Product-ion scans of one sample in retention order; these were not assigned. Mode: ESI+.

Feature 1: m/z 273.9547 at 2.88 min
strong (>30%): 232.929 84.960 194.077
medium (5-30%): 144.877 82.002

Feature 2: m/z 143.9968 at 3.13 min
strong (>30%): 84.960 122.019 120.024
medium (5-30%): 97.008 102.970 120.981 121.966
weak (<5%): 88.023 56.965 78.997 79.018 60.958

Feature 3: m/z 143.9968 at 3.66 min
strong (>30%): 84.960 122.019 120.024
medium (5-30%): 102.970 97.007 120.981 121.966 79.018
weak (<5%): 56.965 60.958 102.013 78.997 88.023

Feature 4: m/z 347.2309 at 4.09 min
strong (>30%): 347.231
weak (<5%): 80.948 312.732 93.949

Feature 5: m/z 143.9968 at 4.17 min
strong (>30%): 84.960 122.019 120.024
medium (5-30%): 79.018 102.970 97.008 88.023 121.966 60.958 120.981 56.965

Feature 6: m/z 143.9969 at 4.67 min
strong (>30%): 122.019 84.960 121.966 79.018 88.023
medium (5-30%): 120.024 102.970 62.929 97.008 120.981 103.956 60.958 56.965
weak (<5%): 70.013 104.009 120.965

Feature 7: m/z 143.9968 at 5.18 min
strong (>30%): 79.018 88.023 122.019 121.966 84.960
medium (5-30%): 102.970 120.024 56.965 70.013 97.008 62.929 60.958 120.965 103.956
weak (<5%): 120.981 97.028

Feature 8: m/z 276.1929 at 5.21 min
strong (>30%): 276.193
medium (5-30%): 93.070 69.070 193.913 58.069 72.993

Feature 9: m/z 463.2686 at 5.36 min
strong (>30%): 463.267
medium (5-30%): 80.948
weak (<5%): 319.045 377.282 273.823 158.000 69.034 82.010 55.893

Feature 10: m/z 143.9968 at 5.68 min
strong (>30%): 79.018 88.023 121.966 84.960 122.019
medium (5-30%): 56.965 70.013 120.024 102.970 62.929 97.007 60.958
weak (<5%): 120.981 120.965 97.028 103.955

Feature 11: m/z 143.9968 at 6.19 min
strong (>30%): 121.966 79.018 88.023 84.960 122.019
medium (5-30%): 62.929 70.013 56.965 103.956 120.023 102.970 120.965
weak (<5%): 60.958 120.981 97.007

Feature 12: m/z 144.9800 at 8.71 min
strong (>30%): 121.966
medium (5-30%): 62.929 103.955
weak (<5%): 144.982

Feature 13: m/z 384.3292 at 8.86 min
strong (>30%): 384.329
medium (5-30%): 80.948 184.085 277.968 200.822

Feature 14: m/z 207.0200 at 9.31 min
strong (>30%): 115.964 133.975
medium (5-30%): 184.001 165.114 156.991
weak (<5%): 165.991 116.972 166.098 190.098 124.087

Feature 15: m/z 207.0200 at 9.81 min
strong (>30%): 115.964 133.975
medium (5-30%): 184.002 165.991
weak (<5%): 116.973 156.991

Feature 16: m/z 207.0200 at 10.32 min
strong (>30%): 115.964 133.975
medium (5-30%): 184.001 165.991 116.972
weak (<5%): 156.990

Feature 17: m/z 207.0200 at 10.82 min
strong (>30%): 115.964 133.975
medium (5-30%): 184.001 165.991 116.972
weak (<5%): 156.991

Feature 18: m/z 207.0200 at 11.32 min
strong (>30%): 115.964 133.975
medium (5-30%): 184.001 165.991 116.973
weak (<5%): 156.991

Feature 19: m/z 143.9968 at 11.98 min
strong (>30%): 79.018 121.966 84.960 88.023
medium (5-30%): 122.019 120.965 102.970 70.013 56.965 62.929 60.958 120.980 103.955 120.023
weak (<5%): 97.008 97.028 116.972 61.928 118.967 119.969

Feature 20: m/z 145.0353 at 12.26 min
strong (>30%): 122.019 121.966
medium (5-30%): 84.960 97.008 62.929 102.970
weak (<5%): 103.955 104.009 145.035

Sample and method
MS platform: Q Exactive
Method: C18 positive mode Q Exactive
Run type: blank
Title: ONR Primary - Human-Plasma
Tags: GNPS, metabolomics, sleep, humans
